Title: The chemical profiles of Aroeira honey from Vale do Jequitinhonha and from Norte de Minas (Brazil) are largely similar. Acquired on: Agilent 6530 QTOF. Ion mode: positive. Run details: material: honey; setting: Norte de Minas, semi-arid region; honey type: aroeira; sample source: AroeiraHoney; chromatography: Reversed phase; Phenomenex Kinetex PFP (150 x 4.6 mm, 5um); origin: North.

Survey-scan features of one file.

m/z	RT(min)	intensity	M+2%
115.054	9.74	1.3e3	-
271.085	9.75	3.5e3	-
149.058	9.75	2.7e3	-
211.129	9.75	1.7e3	-
255.111	9.75	1.2e3	-
363.201	9.75	1.1e3	-
136.113	9.75	1.1e3	-
209.115	9.75	5.4e3	-
345.149	9.75	2.4e3	-
371.123	9.75	1.3e3	-
265.026	9.75	1.2e3	-
151.111	9.76	1.4e3	-
407.182	9.77	1.4e3	-
158.154	9.77	1.2e3	-
111.088	9.77	1.2e3	-
253.103	9.78	4.3e3	-
533.220	9.78	2.1e3	-
171.055	9.78	1.8e3	-
128.143	9.78	1.4e3	-
149.094	9.78	1.1e3	-
283.154	9.80	1.5e3	-
279.162	9.80	1.1e3	-
211.085	9.80	1.1e3	-
331.128	9.80	5.2e3	-
433.140	9.80	1.3e3	-
360.169	9.80	1.1e3	-
127.038	9.81	2.0e3	-
349.137	9.81	2.0e3	-
413.073	9.81	1.5e3	-
392.159	9.81	1.4e3	-
360.164	9.81	1.4e3	-
346.148	9.81	1.3e3	-
247.026	9.81	1.2e3	-
293.102	9.82	3.7e3	-
415.254	9.82	2.5e3	-
432.281	9.82	2.3e3	-
137.059	9.82	1.8e3	-
382.142	9.82	1.2e3	-
152.984	9.82	1.2e3	-
165.053	9.82	1.1e3	-
229.096	9.83	3.3e3	-
225.103	9.83	2.3e3	-
347.125	9.83	2.3e3	-
167.067	9.83	2.0e3	-
183.091	9.83	1.2e3	-
179.071	9.83	1.1e3	-
368.078	9.83	1.1e3	-
213.102	9.84	3.0e3	-
381.114	9.84	2.9e3	-
309.159	9.84	2.5e3	-
163.111	9.84	2.0e3	-
304.124	9.84	1.3e3	-
285.119	9.84	1.2e3	-
327.135	9.84	1.2e3	-
123.080	9.85	1.8e3	-
110.070	9.85	1.6e3	-
221.114	9.86	2.9e3	-
181.121	9.86	2.8e3	-
366.142	9.86	1.1e3	-
353.150	9.86	1.1e3	-
357.150	9.86	2.3e3	-
234.146	9.86	1.2e3	-
271.087	9.86	1.2e3	-
128.070	9.87	3.4e3	-
261.123	9.87	1.7e3	-
116.930	9.87	1.3e3	-
227.119	9.88	2.4e3	-
451.215	9.88	1.9e3	-
304.117	9.88	1.4e3	-
439.186	9.88	1.2e3	-
379.099	9.89	1.6e3	-
109.067	9.89	1.5e3	-
285.160	9.89	1.4e3	-
188.069	9.89	1.3e3	-
250.144	9.89	1.1e3	-
514.161	9.89	1.1e3	-
361.114	9.90	2.0e3	-
116.977	9.90	1.7e3	-
144.044	9.90	1.1e3	-
242.943	9.91	5.3e3	-
123.098	9.91	2.2e3	-
250.140	9.91	1.2e3	-
161.061	9.91	1.1e3	-
167.105	9.91	2.3e3	-
251.088	9.91	1.1e3	-
131.084	9.92	5.3e3	-
172.039	9.92	1.6e3	-
167.068	9.92	1.3e3	-
307.114	9.93	2.3e3	-
297.095	9.93	1.8e3	-
265.023	9.93	1.5e3	-
107.048	9.93	1.4e3	-
145.100	9.94	1.7e3	-
289.124	9.94	1.3e3	-
162.090	9.94	1.1e3	-
165.090	9.94	1.1e3	-
125.058	9.94	1.1e3	-
191.106	9.95	3.5e3	-
107.084	9.95	2.5e3	-
142.122	9.95	1.8e3	-
